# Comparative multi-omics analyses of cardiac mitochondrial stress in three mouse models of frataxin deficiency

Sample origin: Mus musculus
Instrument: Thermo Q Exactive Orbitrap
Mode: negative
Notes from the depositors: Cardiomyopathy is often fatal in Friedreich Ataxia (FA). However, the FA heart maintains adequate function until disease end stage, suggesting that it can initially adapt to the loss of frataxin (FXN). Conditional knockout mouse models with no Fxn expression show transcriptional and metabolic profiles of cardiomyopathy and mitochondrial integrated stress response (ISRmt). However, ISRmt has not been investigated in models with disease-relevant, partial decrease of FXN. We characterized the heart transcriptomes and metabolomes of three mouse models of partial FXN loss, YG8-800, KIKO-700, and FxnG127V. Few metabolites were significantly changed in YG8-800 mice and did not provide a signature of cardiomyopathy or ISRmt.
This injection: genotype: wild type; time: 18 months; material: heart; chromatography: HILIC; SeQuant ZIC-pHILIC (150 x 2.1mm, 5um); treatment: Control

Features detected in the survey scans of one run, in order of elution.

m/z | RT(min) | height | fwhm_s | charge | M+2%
147.947 | 0.22 | 3.2e4 | 32 | - | -
114.936 | 0.24 | 1.7e5 | 110 | - | -
116.934 | 0.29 | 8.1e4 | 12 | - | -
149.989 | 0.29 | 6.9e4 | 12 | - | -
174.887 | 0.29 | 4.8e4 | 62 | - | -
220.914 | 0.36 | 3.9e4 | 60 | - | -
134.897 | 0.47 | 3.2e4 | 7 | - | -
116.934 | 0.49 | 6.6e4 | 15 | - | -
109.000 | 0.53 | 5.8e4 | 16 | - | -
151.008 | 0.53 | 2.6e4 | 38 | - | -
134.897 | 0.71 | 3.1e4 | 35 | - | -
109.001 | 0.74 | 5.0e4 | 22 | - | -
150.044 | 0.83 | 2.9e4 | 32 | - | -
109.001 | 0.87 | 5.6e4 | 15 | - | -
149.988 | 1.10 | 9.5e4 | 47 | - | -
151.009 | 1.10 | 2.8e4 | 27 | - | -
270.942 | 1.25 | 3.2e4 | 98 | - | -
107.997 | 1.32 | 2.1e5 | 118 | - | -
122.025 | 1.32 | 1.4e5 | 16 | - | -
151.009 | 1.32 | 2.6e4 | 18 | - | -
154.037 | 1.32 | 2.5e4 | 49 | - | -
109.034 | 1.41 | 2.6e4 | 92 | - | -
180.926 | 1.50 | 4.3e4 | 144 | - | -
262.929 | 1.59 | 2.5e4 | 147 | - | -
122.025 | 1.61 | 1.5e5 | 9 | - | -
149.988 | 1.66 | 8.1e4 | 43 | - | -
149.946 | 1.66 | 4.0e4 | 38 | - | -
94.925 | 1.66 | 3.8e4 | 119 | - | -
108.974 | 1.66 | 2.6e4 | 56 | - | -
138.031 | 1.70 | 3.1e4 | 97 | - | -
248.058 | 1.73 | 3.0e4 | 100 | - | -
188.939 | 1.77 | 3.4e4 | 119 | - | -
149.989 | 1.84 | 7.8e4 | 63 | - | -
437.241 | 1.84 | 7.1e4 | 12 | 1 | -
410.222 | 1.84 | 5.3e4 | 9 | - | -
412.967 | 1.86 | 8.7e4 | 9 | - | -
313.079 | 1.86 | 7.1e4 | 21 | - | -
329.047 | 1.86 | 4.8e4 | 11 | - | -
368.977 | 1.86 | 4.0e4 | 8 | - | -
150.043 | 1.86 | 3.2e4 | 34 | - | -
362.970 | 1.88 | 6.4e4 | 8 | - | -
318.980 | 1.88 | 2.8e4 | 5 | - | -
175.072 | 1.90 | 3.7e4 | 14 | - | -
445.200 | 1.90 | 3.3e4 | 13 | - | -
312.973 | 1.93 | 6.3e4 | 7 | - | -
445.187 | 1.93 | 5.9e4 | 13 | - | -
268.983 | 1.93 | 4.4e4 | 7 | - | -
265.148 | 1.93 | 3.3e4 | 13 | - | -
295.155 | 1.93 | 2.8e4 | 12 | - | -
205.160 | 1.93 | 2.6e4 | 20 | - | -
239.060 | 1.95 | 1.5e5 | 22 | - | -
151.009 | 1.95 | 2.8e4 | 49 | - | -
167.837 | 1.95 | 2.5e4 | 24 | - | -
122.025 | 1.97 | 1.4e5 | 9 | - | -
369.051 | 1.97 | 4.7e4 | 10 | - | -
211.134 | 1.99 | 1.6e5 | 10 | 1 | -
287.078 | 1.99 | 3.5e4 | 9 | - | -
473.219 | 1.99 | 2.6e4 | 15 | - | -
109.000 | 2.01 | 5.1e4 | 16 | - | -
228.974 | 2.01 | 3.3e4 | 5 | - | -
346.260 | 2.03 | 6.9e4 | 14 | 1 | -
197.118 | 2.03 | 5.2e4 | 10 | - | -
367.234 | 2.03 | 2.5e4 | 10 | - | -
284.268 | 2.05 | 9.7e4 | 30 | - | -
447.134 | 2.05 | 8.6e4 | 13 | 1 | -
583.360 | 2.05 | 2.5e4 | 12 | - | -
184.984 | 2.07 | 3.3e5 | 7 | - | -
101.002 | 2.07 | 8.7e4 | 6 | - | -
472.219 | 2.07 | 6.7e4 | 14 | - | -
365.001 | 2.07 | 5.3e4 | 8 | - | -
223.028 | 2.07 | 4.7e4 | 27 | - | -
103.977 | 2.07 | 3.3e4 | 6 | - | -
220.945 | 2.07 | 2.5e4 | 102 | - | -
306.996 | 2.07 | 2.5e4 | 6 | - | -
168.980 | 2.09 | 2.2e5 | 7 | - | -
169.048 | 2.09 | 2.1e5 | 6 | - | -
448.948 | 2.09 | 2.0e5 | 6 | - | -
168.999 | 2.09 | 2.0e5 | 7 | - | -
168.933 | 2.09 | 1.7e5 | 6 | - | -
169.001 | 2.09 | 1.5e5 | 6 | - | -
294.982 | 2.09 | 1.5e5 | 7 | - | -
297.957 | 2.09 | 1.1e5 | 6 | - | -
195.139 | 2.09 | 6.7e4 | 10 | - | -
485.019 | 2.09 | 5.5e4 | 5 | - | -
121.039 | 2.09 | 4.0e4 | 16 | - | -
588.231 | 2.09 | 2.9e4 | 5 | - | -
254.077 | 2.09 | 2.5e4 | 20 | - | -
165.041 | 2.11 | 1.5e5 | 12 | - | -
225.062 | 2.11 | 7.2e4 | 9 | - | -
277.181 | 2.11 | 6.5e4 | 9 | - | -
252.080 | 2.11 | 6.0e4 | 11 | - | -
233.075 | 2.11 | 5.2e4 | 11 | - | -
269.212 | 2.11 | 4.4e4 | 17 | - | -
277.145 | 2.11 | 4.0e4 | 13 | - | -
287.150 | 2.11 | 3.8e4 | 10 | - | -
233.046 | 2.13 | 1.8e5 | 7 | - | -
223.170 | 2.13 | 6.5e4 | 10 | - | -
212.896 | 2.13 | 6.2e4 | 7 | - | -
236.096 | 2.13 | 4.1e4 | 5 | - | -
344.135 | 2.13 | 3.3e4 | 10 | - | -
567.256 | 2.13 | 3.1e4 | 15 | - | -
643.015 | 2.13 | 2.8e4 | 11 | - | -
225.186 | 2.13 | 2.8e4 | 22 | - | -
414.213 | 2.15 | 8.9e4 | 12 | 1 | -
99.045 | 2.15 | 6.9e4 | 24 | - | -
185.082 | 2.15 | 5.8e4 | 22 | - | -
224.093 | 2.15 | 3.1e4 | 7 | - | -
618.970 | 2.15 | 3.0e4 | 7 | - | -
223.134 | 2.15 | 2.9e4 | 21 | - | -
165.056 | 2.17 | 7.9e4 | 10 | - | -
243.033 | 2.17 | 4.5e4 | 6 | - | -
213.186 | 2.17 | 4.2e4 | 18 | - | -
293.176 | 2.19 | 3.3e5 | 11 | 1 | -
221.155 | 2.19 | 3.5e4 | 10 | - | -
309.171 | 2.19 | 3.5e4 | 15 | - | -
595.251 | 2.19 | 3.1e4 | 12 | - | -
401.041 | 2.19 | 2.7e4 | 9 | - | -
561.313 | 2.19 | 2.6e4 | 11 | - | -
122.025 | 2.21 | 1.4e5 | 60 | - | -
311.223 | 2.21 | 7.5e4 | 16 | - | -
229.036 | 2.21 | 5.7e4 | 9 | - | -
241.181 | 2.21 | 5.4e4 | 11 | - | -
517.286 | 2.21 | 3.9e4 | 10 | - | -
286.130 | 2.21 | 3.2e4 | 8 | - | -
124.004 | 2.24 | 1.9e5 | 65 | 1 | -
239.165 | 2.24 | 1.7e5 | 10 | 1 | -
149.061 | 2.24 | 4.5e4 | 14 | - | -
261.007 | 2.24 | 2.5e4 | 6 | - | -
271.082 | 2.26 | 6.6e4 | 8 | - | -
197.155 | 2.26 | 6.4e4 | 10 | - | -
473.260 | 2.26 | 4.9e4 | 10 | - | -
274.112 | 2.26 | 4.3e4 | 8 | - | -
201.150 | 2.28 | 1.0e5 | 9 | - | -
249.150 | 2.28 | 6.4e4 | 11 | - | -
109.001 | 2.28 | 5.6e4 | 25 | - | -
237.150 | 2.28 | 5.4e4 | 10 | - | -
457.183 | 2.28 | 3.6e4 | 10 | - | -
255.010 | 2.30 | 1.1e5 | 8 | - | -
315.974 | 2.30 | 9.4e4 | 9 | - | -
288.956 | 2.30 | 7.1e4 | 8 | - | -
169.834 | 2.30 | 3.3e4 | 37 | - | -
469.183 | 2.30 | 2.6e4 | 11 | - | -
185.155 | 2.32 | 1.2e5 | 11 | - | -
149.989 | 2.32 | 7.0e4 | 35 | - | -
215.165 | 2.32 | 6.9e4 | 14 | - | -
429.234 | 2.32 | 6.3e4 | 9 | - | -
109.001 | 2.32 | 5.6e4 | 20 | - | -
270.989 | 2.32 | 3.3e4 | 6 | - | -
239.092 | 2.32 | 3.1e4 | 13 | - | -
314.979 | 2.32 | 2.8e4 | 6 | - | -
150.044 | 2.32 | 2.6e4 | 9 | - | -
183.139 | 2.34 | 3.1e4 | 15 | - | -
201.077 | 2.34 | 2.7e4 | 14 | - | -
193.123 | 2.34 | 2.6e4 | 6 | - | -
118.993 | 2.36 | 2.1e5 | 6 | - | -
213.150 | 2.36 | 1.7e5 | 10 | 1 | -
272.097 | 2.36 | 4.0e4 | 9 | - | -
385.208 | 2.36 | 3.4e4 | 10 | - | -
223.038 | 2.36 | 3.2e4 | 6 | - | -
179.065 | 2.38 | 1.7e5 | 9 | 1 | -
145.077 | 2.40 | 4.9e4 | 10 | - | -
273.030 | 2.40 | 4.6e4 | 8 | - | -
119.039 | 2.40 | 4.4e4 | 14 | - | -
245.103 | 2.40 | 3.3e4 | 8 | - | -
227.041 | 2.43 | 5.0e4 | 9 | - | -
260.096 | 2.43 | 4.3e4 | 9 | - | -
209.118 | 2.43 | 3.4e4 | 14 | - | -
253.145 | 2.45 | 5.5e4 | 13 | - | -
92.928 | 2.45 | 5.0e4 | 117 | - | -
144.045 | 2.47 | 2.6e5 | 8 | - | -
169.123 | 2.47 | 1.2e5 | 13 | - | -
316.086 | 2.47 | 3.1e4 | 8 | - | -
215.129 | 2.47 | 2.9e4 | 13 | - | -
249.032 | 2.49 | 6.6e4 | 8 | - | -
167.108 | 2.49 | 3.1e4 | 12 | - | -
321.044 | 2.51 | 2.1e5 | 10 | 1 | -
229.144 | 2.51 | 3.5e4 | 22 | - | -
149.989 | 2.53 | 6.7e4 | 26 | - | -
217.144 | 2.53 | 4.1e4 | 12 | - | -
245.049 | 2.53 | 2.5e4 | 6 | - | -
173.118 | 2.55 | 1.8e5 | 8 | 1 | -
167.020 | 2.55 | 3.8e4 | 10 | - | -
225.125 | 2.55 | 2.9e4 | 15 | - | -
165.092 | 2.58 | 2.7e4 | 9 | - | -
385.162 | 2.60 | 2.3e5 | 10 | 1 | -
187.134 | 2.60 | 1.5e5 | 9 | 1 | -
155.108 | 2.62 | 8.1e4 | 13 | - | -
221.082 | 2.64 | 3.6e4 | 8 | - | -
333.008 | 2.64 | 3.2e4 | 9 | - | -
244.065 | 2.64 | 3.2e4 | 8 | - | -
246.992 | 2.66 | 5.0e4 | 8 | - | -
122.061 | 2.66 | 3.4e4 | 10 | - | -
201.113 | 2.68 | 1.8e5 | 9 | 1 | -
183.005 | 2.68 | 3.7e4 | 8 | - | -
259.109 | 2.70 | 8.4e4 | 10 | - | -
149.988 | 2.70 | 7.5e4 | 20 | - | -
187.007 | 2.70 | 7.2e4 | 6 | - | -
109.001 | 2.70 | 5.2e4 | 31 | - | -
319.130 | 2.70 | 4.6e4 | 10 | - | -
98.967 | 2.72 | 4.7e4 | 59 | - | -
258.080 | 2.72 | 3.5e4 | 14 | - | -
203.129 | 2.72 | 2.8e4 | 27 | - | -
179.011 | 2.75 | 2.2e5 | 6 | - | -
202.054 | 2.75 | 1.1e5 | 8 | 1 | -
213.026 | 2.75 | 8.6e4 | 8 | - | -
277.123 | 2.75 | 3.9e4 | 9 | - | -
136.077 | 2.75 | 2.9e4 | 8 | - | -
242.007 | 2.77 | 3.4e5 | 9 | - | -
153.019 | 2.77 | 2.8e5 | 8 | 1 | -
395.007 | 2.77 | 3.9e4 | 9 | - | -
419.052 | 2.79 | 3.2e4 | 8 | - | -
208.061 | 2.79 | 3.0e4 | 10 | - | -
141.092 | 2.81 | 8.4e4 | 13 | - | -
355.089 | 2.83 | 6.2e4 | 13 | - | -
253.051 | 2.83 | 6.0e4 | 10 | - | -
200.129 | 2.83 | 3.1e4 | 12 | - | -
260.096 | 2.83 | 2.9e4 | 6 | - | -
498.290 | 2.85 | 1.2e5 | 14 | 1 | -
236.096 | 2.85 | 9.3e4 | 6 | - | -
243.081 | 2.85 | 4.7e4 | 8 | - | -
144.992 | 2.87 | 2.5e5 | 6 | - | -
239.048 | 2.87 | 4.9e4 | 5 | - | -
277.156 | 2.87 | 4.4e4 | 6 | - | -
149.946 | 2.87 | 3.6e4 | 61 | - | -
163.076 | 2.87 | 3.4e4 | 8 | - | -
118.041 | 2.87 | 2.9e4 | 10 | - | -
256.101 | 2.87 | 2.9e4 | 8 | - | -
329.233 | 2.90 | 2.7e5 | 6 | 1 | -
358.187 | 2.90 | 1.4e5 | 6 | - | -
157.087 | 2.90 | 1.4e5 | 12 | - | -
185.118 | 2.90 | 8.0e4 | 9 | - | -
167.108 | 2.90 | 3.6e4 | 8 | - | -
215.165 | 2.90 | 3.3e4 | 12 | - | -
418.281 | 2.90 | 3.3e4 | 6 | - | -
139.077 | 2.90 | 2.9e4 | 10 | - | -
274.076 | 2.90 | 2.6e4 | 5 | - | -
171.103 | 2.92 | 2.6e5 | 10 | 1 | -
187.098 | 2.92 | 1.3e5 | 8 | - | -
243.171 | 2.92 | 1.1e5 | 6 | - | -
169.087 | 2.92 | 1.0e5 | 6 | - | -
148.041 | 2.92 | 6.8e4 | 6 | - | -
189.113 | 2.92 | 6.4e4 | 5 | - | -
109.008 | 2.92 | 5.3e4 | 43 | - | -
199.134 | 2.92 | 4.8e4 | 8 | - | -
201.150 | 2.92 | 4.7e4 | 5 | - | -
183.103 | 2.92 | 4.6e4 | 6 | - | -
196.025 | 2.92 | 4.5e4 | 6 | - | -
229.108 | 2.92 | 4.0e4 | 6 | - | -
213.113 | 2.92 | 3.9e4 | 6 | - | -
199.098 | 2.92 | 3.7e4 | 8 | - | -
209.082 | 2.92 | 3.6e4 | 5 | - | -
227.129 | 2.92 | 3.6e4 | 6 | - | -
211.098 | 2.92 | 3.5e4 | 15 | - | -
243.124 | 2.92 | 3.3e4 | 5 | - | -
416.266 | 2.92 | 3.0e4 | 5 | - | -
327.218 | 2.92 | 2.9e4 | 8 | - | -
151.021 | 2.92 | 2.6e4 | 30 | - | -
145.087 | 2.94 | 3.5e5 | 5 | - | -
122.072 | 2.94 | 2.4e5 | 8 | - | -
401.157 | 2.94 | 1.3e5 | 5 | - | -
175.098 | 2.94 | 1.2e5 | 5 | - | -
127.076 | 2.94 | 1.1e5 | 5 | - | -
149.988 | 2.94 | 7.7e4 | 31 | - | -
155.071 | 2.94 | 7.5e4 | 8 | - | -
199.061 | 2.94 | 7.3e4 | 9 | - | -
186.113 | 2.94 | 6.7e4 | 5 | - | -
187.134 | 2.94 | 6.6e4 | 8 | - | -
596.288 | 2.94 | 6.5e4 | 13 | 1 | -
305.173 | 2.94 | 4.5e4 | 8 | - | -
153.103 | 2.94 | 4.2e4 | 6 | - | -
185.028 | 2.94 | 3.8e4 | 5 | - | -
572.243 | 2.94 | 3.4e4 | 12 | - | -
167.837 | 2.94 | 3.3e4 | 15 | - | -
276.091 | 2.94 | 3.2e4 | 6 | - | -
215.092 | 2.94 | 3.2e4 | 9 | - | -
199.109 | 2.94 | 3.2e4 | 14 | - | -
227.093 | 2.94 | 2.5e4 | 19 | - | -
134.895 | 2.96 | 2.2e5 | 26 | - | -
136.892 | 2.96 | 6.9e4 | 27 | - | -
109.000 | 2.96 | 5.5e4 | 17 | - | -
536.267 | 2.96 | 4.7e4 | 12 | - | -
390.250 | 2.96 | 4.4e4 | 8 | - | -
168.005 | 2.96 | 4.3e4 | 8 | - | -
279.081 | 2.96 | 3.9e4 | 5 | - | -
369.228 | 2.96 | 3.6e4 | 8 | - | -
207.012 | 2.96 | 3.3e4 | 9 | - | -
238.128 | 2.96 | 3.0e4 | 12 | - | -
135.895 | 2.96 | 2.9e4 | 9 | - | -
116.929 | 2.98 | 1.7e5 | 30 | - | -
232.065 | 2.98 | 8.4e4 | 10 | - | -
228.160 | 2.98 | 7.7e4 | 8 | - | -
145.077 | 2.98 | 7.1e4 | 9 | - | -
194.906 | 2.98 | 6.2e4 | 18 | - | -
211.134 | 2.98 | 4.9e4 | 10 | - | -
130.042 | 2.98 | 2.6e4 | 75 | - | -
313.119 | 2.98 | 2.5e4 | 5 | - | -
356.104 | 3.02 | 1.9e5 | 21 | 1 | -
332.059 | 3.05 | 6.7e4 | 10 | - | -
296.082 | 3.05 | 6.2e4 | 22 | - | -
149.010 | 3.07 | 4.7e4 | 75 | - | -
112.981 | 3.09 | 1.2e5 | 7 | - | -
112.979 | 3.09 | 4.9e4 | 7 | - | -
112.981 | 3.11 | 1.4e5 | 9 | - | -
113.017 | 3.13 | 7.5e4 | 8 | - | -
170.944 | 3.16 | 9.7e4 | 13 | - | -
183.077 | 3.16 | 2.9e4 | 35 | - | -
226.979 | 3.18 | 3.1e5 | 13 | 1 | -
194.989 | 3.18 | 2.2e5 | 16 | - | -
248.960 | 3.18 | 1.6e5 | 9 | - | -
152.978 | 3.18 | 7.1e4 | 12 | - | -
197.963 | 3.20 | 3.0e5 | 10 | - | -
101.981 | 3.20 | 4.9e4 | 17 | - | -
257.969 | 3.20 | 4.6e4 | 13 | - | -
103.976 | 3.20 | 3.4e4 | 10 | - | -
234.981 | 3.20 | 2.5e4 | 12 | - | -
112.982 | 3.22 | 1.8e5 | 14 | - | -
172.941 | 3.22 | 3.0e4 | 13 | - | -
112.990 | 3.24 | 2.1e5 | 17 | - | -
246.992 | 3.24 | 1.2e5 | 10 | - | -
172.098 | 3.24 | 3.7e4 | 59 | - | -
124.004 | 3.26 | 1.9e5 | 370 | - | -
112.953 | 3.26 | 7.9e4 | 10 | - | -
149.988 | 3.26 | 7.8e4 | 42 | - | -
113.017 | 3.26 | 7.7e4 | 8 | - | -
109.000 | 3.26 | 5.0e4 | 26 | - | -
110.001 | 3.26 | 3.7e4 | 21 | - | -
112.994 | 3.26 | 2.8e4 | 17 | - | -
115.076 | 3.31 | 3.5e5 | 50 | 1 | 4
151.009 | 3.31 | 2.5e4 | 44 | - | -
122.025 | 3.33 | 1.4e5 | 22 | - | -
151.021 | 3.35 | 2.5e4 | 14 | - | -
181.062 | 3.39 | 7.9e4 | 22 | - | -
209.990 | 3.42 | 8.7e4 | 22 | - | -
155.002 | 3.44 | 3.4e5 | 74 | - | -
120.901 | 3.44 | 7.3e4 | 13 | - | -
92.928 | 3.44 | 4.9e4 | 106 | - | -
215.038 | 3.46 | 3.1e5 | 21 | 1 | 7
155.017 | 3.46 | 1.4e5 | 18 | - | -
160.897 | 3.46 | 1.1e5 | 13 | - | -
109.008 | 3.46 | 5.0e4 | 181 | - | -
150.043 | 3.46 | 3.4e4 | 93 | - | -
262.929 | 3.46 | 2.6e4 | 115 | - | -
116.907 | 3.48 | 2.2e5 | 13 | - | -
118.904 | 3.48 | 2.0e5 | 13 | - | -
162.894 | 3.48 | 1.1e5 | 13 | - | -
109.001 | 3.48 | 4.8e4 | 29 | - | -
164.891 | 3.48 | 3.9e4 | 11 | - | -
122.044 | 3.48 | 2.9e4 | 21 | - | -
122.025 | 3.53 | 1.3e5 | 11 | - | -
270.943 | 3.55 | 3.9e4 | 127 | - | -
277.060 | 3.57 | 1.5e5 | 29 | 1 | 31
149.988 | 3.57 | 6.8e4 | 27 | - | -
304.079 | 3.57 | 4.3e4 | 33 | - | -
94.925 | 3.57 | 3.7e4 | 94 | - | -
301.104 | 3.64 | 9.9e4 | 29 | 1 | -
156.965 | 3.64 | 3.7e4 | 118 | - | -
241.083 | 3.66 | 1.5e5 | 29 | 1 | -
183.927 | 3.70 | 1.0e5 | 11 | - | -
220.887 | 3.70 | 7.5e4 | 8 | - | -
121.041 | 3.70 | 6.5e4 | 30 | - | -
222.884 | 3.70 | 4.9e4 | 8 | - | -
185.924 | 3.73 | 3.1e4 | 8 | - | -
174.023 | 3.73 | 2.9e4 | 19 | - | -
122.025 | 3.77 | 1.3e5 | 18 | - | -
150.043 | 3.80 | 3.6e4 | 92 | - | -
149.061 | 3.84 | 7.0e4 | 37 | - | -
151.051 | 3.89 | 8.4e4 | 26 | - | -
211.073 | 3.89 | 3.3e4 | 18 | - | -
105.019 | 3.91 | 1.6e5 | 167 | - | -
149.989 | 3.91 | 7.8e4 | 18 | - | -
151.008 | 3.91 | 2.5e4 | 54 | - | -
235.093 | 3.91 | 2.5e4 | 16 | - | -
177.032 | 3.91 | 2.4e4 | 234 | - | -
175.072 | 3.93 | 1.3e5 | 18 | - | -
110.001 | 4.00 | 3.8e4 | 183 | - | -
122.025 | 4.02 | 1.3e5 | 24 | - | -
248.079 | 4.02 | 2.6e4 | 23 | - | -
206.050 | 4.04 | 3.0e4 | 18 | - | -
159.066 | 4.11 | 7.9e4 | 18 | - | -
119.947 | 4.18 | 1.9e5 | 116 | - | -
109.008 | 4.18 | 4.9e4 | 171 | - | -
300.182 | 4.20 | 4.2e4 | 61 | - | -
109.001 | 4.23 | 5.3e4 | 55 | - | -
173.118 | 4.23 | 3.5e4 | 34 | - | -
119.031 | 4.23 | 2.5e4 | 39 | - | -
121.944 | 4.25 | 6.8e4 | 109 | - | -
135.045 | 4.27 | 2.2e5 | 22 | 1 | -
222.937 | 4.34 | 5.2e4 | 135 | - | -
159.030 | 4.36 | 6.8e4 | 23 | - | -
165.056 | 4.38 | 8.6e4 | 18 | - | -
114.936 | 4.43 | 3.0e5 | 7 | - | -
149.988 | 4.45 | 7.9e4 | 46 | - | -
109.000 | 4.45 | 5.5e4 | 14 | - | -
149.990 | 4.45 | 5.2e4 | 16 | - | -
167.837 | 4.45 | 3.0e4 | 22 | - | -
122.072 | 4.47 | 6.8e4 | 113 | - | -
169.834 | 4.47 | 2.7e4 | 19 | - | -
101.061 | 4.50 | 1.7e5 | 30 | 1 | -
123.902 | 4.50 | 1.7e5 | 16 | - | -
116.935 | 4.50 | 1.7e5 | 16 | - | -
